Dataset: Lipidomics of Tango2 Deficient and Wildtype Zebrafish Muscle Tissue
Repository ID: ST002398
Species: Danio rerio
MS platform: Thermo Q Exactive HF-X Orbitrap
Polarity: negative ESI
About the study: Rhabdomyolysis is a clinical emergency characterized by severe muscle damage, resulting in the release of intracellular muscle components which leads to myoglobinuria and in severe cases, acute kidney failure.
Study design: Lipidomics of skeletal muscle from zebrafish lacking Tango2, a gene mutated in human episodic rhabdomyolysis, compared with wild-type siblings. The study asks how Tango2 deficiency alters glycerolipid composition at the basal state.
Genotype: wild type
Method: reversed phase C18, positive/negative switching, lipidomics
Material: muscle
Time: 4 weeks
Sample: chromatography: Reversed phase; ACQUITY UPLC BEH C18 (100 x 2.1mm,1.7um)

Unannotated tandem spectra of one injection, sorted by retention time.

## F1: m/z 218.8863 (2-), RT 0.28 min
{60.561, 24}  {61.987, 31}  {127.869, 56}  {128.870, 59}  {129.867, 100}  {160.841, 81}  {161.856, 27}  {166.867, 21}  {170.987, 25}  {174.989, 92}  {175.037, 49}  {178.993, 27}  {184.877, 24}  {198.982, 52}  {199.000, 36}  {201.834, 67}  {201.879, 36}  {202.888, 37}

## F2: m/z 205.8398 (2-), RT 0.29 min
{125.872, 100}  {157.863, 27}  {160.842, 29}  {161.849, 26}  {162.982, 5}  {215.075, 7}

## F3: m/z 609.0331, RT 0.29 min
{60.905, 10}  {60.908, 6}  {215.052, 31}  {215.079, 43}  {259.284, 5}  {298.810, 4}  {609.034, 100}

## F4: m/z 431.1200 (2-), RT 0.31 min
{60.623, 13}  {98.915, 7}  {103.825, 6}  {108.922, 7}  {152.995, 10}  {160.841, 9}  {173.058, 42}  {199.038, 68}  {217.589, 41}  {231.010, 8}  {231.075, 100}  {370.991, 9}  {390.995, 15}  {411.004, 20}  {412.009, 8}  {431.120, 23}

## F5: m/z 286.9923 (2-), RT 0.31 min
{60.571, 2}  {63.015, 3}  {63.910, 2}  {73.039, 2}  {213.198, 3}  {217.994, 3}  {219.052, 9}  {223.840, 3}  {236.996, 5}  {247.000, 3}  {266.985, 16}  {286.993, 100}  {305.004, 3}

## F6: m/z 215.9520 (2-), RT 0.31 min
{125.872, 100}  {126.880, 8}  {157.863, 32}

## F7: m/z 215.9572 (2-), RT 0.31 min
{125.872, 100}  {126.881, 8}  {157.863, 30}  {170.870, 5}

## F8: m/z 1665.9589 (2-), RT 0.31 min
{221.391, 45}  {260.061, 37}  {337.927, 34}  {627.375, 38}  {711.950, 100}  {712.100, 67}  {739.215, 36}  {1029.350, 34}

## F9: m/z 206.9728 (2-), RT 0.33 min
{75.002, 5}  {118.992, 52}  {125.872, 33}  {126.873, 5}  {127.870, 58}  {157.862, 8}  {159.860, 16}  {162.839, 24}  {162.982, 100}  {163.846, 23}  {174.861, 7}  {206.972, 26}

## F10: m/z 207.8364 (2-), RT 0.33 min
{125.872, 52}  {127.869, 100}  {157.863, 14}  {159.860, 26}  {162.839, 41}  {163.847, 39}  {207.837, 6}  {217.475, 4}

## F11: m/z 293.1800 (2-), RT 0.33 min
{60.573, 3}  {96.959, 45}  {103.920, 2}  {218.981, 7}  {244.986, 3}  {293.180, 100}

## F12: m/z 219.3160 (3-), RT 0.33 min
{127.869, 24}  {129.867, 100}  {160.842, 87}  {161.856, 24}  {174.989, 38}  {201.835, 87}  {201.879, 19}  {215.238, 88}

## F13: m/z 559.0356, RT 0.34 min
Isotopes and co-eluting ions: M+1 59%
{105.033, 2}  {215.210, 10}  {215.236, 16}  {451.017, 2}  {559.036, 100}

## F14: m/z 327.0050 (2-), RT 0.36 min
{60.604, 3}  {193.772, 2}  {218.023, 11}  {227.419, 2}  {286.993, 8}  {293.671, 2}  {295.785, 2}  {305.001, 2}  {307.002, 22}  {327.006, 100}

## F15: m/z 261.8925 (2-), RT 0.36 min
{60.573, 5}  {153.868, 4}  {160.842, 14}  {202.887, 8}  {210.892, 9}  {218.987, 12}  {219.845, 100}  {220.853, 7}  {223.839, 52}  {224.909, 7}  {225.837, 8}  {228.903, 21}  {242.919, 20}  {246.869, 38}  {261.892, 49}  {279.857, 13}

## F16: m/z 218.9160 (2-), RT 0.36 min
{60.929, 17}  {61.987, 31}  {127.869, 48}  {128.870, 30}  {129.867, 100}  {160.842, 76}  {161.856, 20}  {170.987, 22}  {174.990, 68}  {181.899, 17}  {184.876, 29}  {190.991, 19}  {198.982, 34}  {198.998, 20}  {201.834, 70}  {201.879, 32}  {202.887, 31}

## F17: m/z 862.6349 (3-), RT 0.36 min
{203.690, 44}  {702.149, 100}

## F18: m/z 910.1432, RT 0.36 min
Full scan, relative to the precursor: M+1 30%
{65.008, 52}  {166.826, 60}  {535.630, 54}  {702.202, 100}  {703.114, 72}

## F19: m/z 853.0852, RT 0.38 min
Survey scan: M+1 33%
{60.924, 21}  {65.024, 10}  {141.861, 9}  {241.236, 10}  {351.376, 10}  {492.807, 11}  {701.111, 10}  {701.234, 14}  {853.087, 100}

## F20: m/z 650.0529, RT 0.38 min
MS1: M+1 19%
{213.014, 18}  {218.946, 5}  {218.972, 9}  {242.841, 3}  {347.017, 3}  {356.308, 3}  {435.024, 8}  {453.044, 4}  {574.021, 3}  {600.040, 3}  {650.051, 100}

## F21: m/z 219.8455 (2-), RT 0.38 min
{129.866, 3}  {160.841, 3}  {161.856, 1}  {184.876, 2}  {201.835, 3}  {201.880, 1}  {202.887, 2}  {215.144, 1}  {215.171, 1}  {219.845, 100}

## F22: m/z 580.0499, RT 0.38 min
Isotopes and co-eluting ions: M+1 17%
{60.025, 1}  {172.200, 1}  {218.911, 3}  {312.289, 1}  {367.036, 9}  {384.010, 1}  {491.045, 1}  {511.042, 1}  {559.036, 2}  {560.043, 2}  {580.050, 100}

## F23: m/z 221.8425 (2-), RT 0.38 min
{123.901, 1}  {162.839, 4}  {176.837, 3}  {184.876, 1}  {186.873, 1}  {202.887, 1}  {203.832, 3}  {203.876, 1}  {204.884, 1}  {218.898, 2}  {219.845, 1}  {221.842, 100}  {239.852, 1}

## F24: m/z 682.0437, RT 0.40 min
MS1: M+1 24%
{60.928, 7}  {92.995, 5}  {94.958, 4}  {117.923, 4}  {143.011, 21}  {206.771, 5}  {213.014, 44}  {215.029, 68}  {229.011, 6}  {239.010, 8}  {301.703, 10}  {453.033, 100}  {650.051, 9}  {682.042, 52}

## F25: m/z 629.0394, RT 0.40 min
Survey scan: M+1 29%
{60.924, 4}  {368.387, 2}  {609.032, 2}  {629.040, 100}

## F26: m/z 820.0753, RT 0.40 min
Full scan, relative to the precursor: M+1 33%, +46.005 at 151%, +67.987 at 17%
{58.008, 16}  {82.054, 14}  {82.982, 13}  {106.076, 13}  {170.020, 14}  {218.976, 41}  {219.001, 30}  {245.189, 12}  {308.723, 14}  {407.853, 12}  {749.245, 13}  {820.071, 100}

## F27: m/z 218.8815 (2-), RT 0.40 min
{60.929, 18}  {61.987, 29}  {127.869, 53}  {128.870, 56}  {129.867, 100}  {160.842, 62}  {161.856, 23}  {166.866, 19}  {170.987, 28}  {174.989, 78}  {175.037, 22}  {181.897, 13}  {184.876, 19}  {190.993, 27}  {198.982, 38}  {199.000, 24}  {201.834, 61}  {202.887, 23}

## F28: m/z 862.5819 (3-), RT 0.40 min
{178.820, 65}  {277.150, 71}  {702.382, 100}  {1447.199, 69}  {1639.986, 71}  {1719.893, 70}  {1766.256, 77}

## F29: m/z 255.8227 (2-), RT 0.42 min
{219.846, 100}

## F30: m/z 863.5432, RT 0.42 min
{60.922, 72}  {213.015, 100}  {392.303, 48}  {518.115, 54}  {701.417, 56}  {842.181, 52}
